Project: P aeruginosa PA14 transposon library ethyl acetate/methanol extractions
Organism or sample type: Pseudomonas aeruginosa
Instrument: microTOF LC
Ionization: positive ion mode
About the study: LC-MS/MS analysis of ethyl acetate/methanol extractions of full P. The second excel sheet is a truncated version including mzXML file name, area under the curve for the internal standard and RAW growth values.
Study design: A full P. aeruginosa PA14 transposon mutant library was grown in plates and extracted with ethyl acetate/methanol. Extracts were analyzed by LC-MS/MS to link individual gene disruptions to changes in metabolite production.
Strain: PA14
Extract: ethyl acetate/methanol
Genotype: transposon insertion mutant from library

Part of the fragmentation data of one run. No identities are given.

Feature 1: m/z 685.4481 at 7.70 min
#Peak m/z, I
135.009, 10
141.052, 10
254.011, 8
260.194, 7
344.166, 11
390.202, 11
439.220, 7
440.222, 6
519.200, 9
608.390, 8
625.954, 8
683.457, 8
685.442, 100

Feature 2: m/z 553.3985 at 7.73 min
#Peak m/z, I
264.199, 5
313.184, 100
314.187, 22
550.633, 21
551.636, 11
553.400, 12

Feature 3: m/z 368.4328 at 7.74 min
#Peak m/z, I
123.122, 10
211.084, 8
268.271, 8
325.316, 11
368.434, 100

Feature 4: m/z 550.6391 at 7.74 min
#Peak m/z, I
263.201, 6
298.347, 8
312.181, 5
313.187, 100
550.634, 27

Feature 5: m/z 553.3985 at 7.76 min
#Peak m/z, I
263.201, 8
313.185, 100
314.185, 29
550.634, 23
551.630, 11

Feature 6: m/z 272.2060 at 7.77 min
#Peak m/z, I
131.076, 6
146.068, 9
147.073, 7
159.071, 22
160.074, 10
169.090, 11
172.077, 12
175.060, 23
182.095, 6
184.079, 39
185.090, 38
186.047, 6
186.108, 6
187.091, 4
199.109, 7
270.191, 31
272.204, 100

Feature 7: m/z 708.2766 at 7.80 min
#Peak m/z, I
279.116, 5
299.029, 12
315.056, 4
317.043, 9
333.065, 12
335.068, 5
383.090, 5
417.132, 6
433.121, 9
435.130, 6
477.156, 5
595.153, 4
597.145, 6
651.214, 25
652.216, 5
653.211, 8
667.245, 100
668.248, 48
669.242, 46
670.245, 12
671.233, 8
685.255, 8

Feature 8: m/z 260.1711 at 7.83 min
#Peak m/z, I
117.060, 3
118.069, 2
130.069, 3
133.046, 3
146.062, 10
147.070, 11
158.053, 2
159.065, 6
172.083, 2
174.063, 5
175.064, 46
176.070, 15
186.055, 5
187.065, 2
188.072, 15
200.109, 3
201.075, 4
232.124, 3
244.123, 2
246.099, 5
258.147, 5
260.169, 100

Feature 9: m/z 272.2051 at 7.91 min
#Peak m/z, I
158.061, 14
159.073, 37
160.079, 5
168.085, 7
172.064, 9
173.091, 7
175.062, 5
176.064, 7
184.073, 13
185.084, 19
186.095, 19
187.100, 7
189.075, 6
215.160, 5
216.086, 6
248.926, 6
257.118, 6
270.191, 30
272.204, 100

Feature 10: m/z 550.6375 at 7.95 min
#Peak m/z, I
130.165, 6
160.079, 7
168.014, 8
172.070, 10
183.145, 6
286.198, 8
298.356, 15
316.824, 8
366.144, 7
485.320, 5
507.400, 5
543.722, 8
547.358, 6
548.607, 6
550.635, 100

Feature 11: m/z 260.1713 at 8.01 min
#Peak m/z, I
118.069, 3
119.073, 4
133.046, 3
146.070, 5
147.071, 18
148.071, 3
158.069, 2
169.048, 2
173.091, 2
174.055, 4
175.064, 50
175.156, 3
176.069, 12
177.067, 3
184.087, 3
186.061, 8
188.071, 13
202.088, 2
216.136, 3
247.109, 2
258.151, 5
260.168, 100

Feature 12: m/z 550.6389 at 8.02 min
#Peak m/z, I
158.968, 7
191.167, 7
261.161, 10
270.189, 6
286.187, 5
298.345, 16
385.280, 7
455.354, 8
525.389, 6
547.324, 8
548.801, 14
550.633, 100
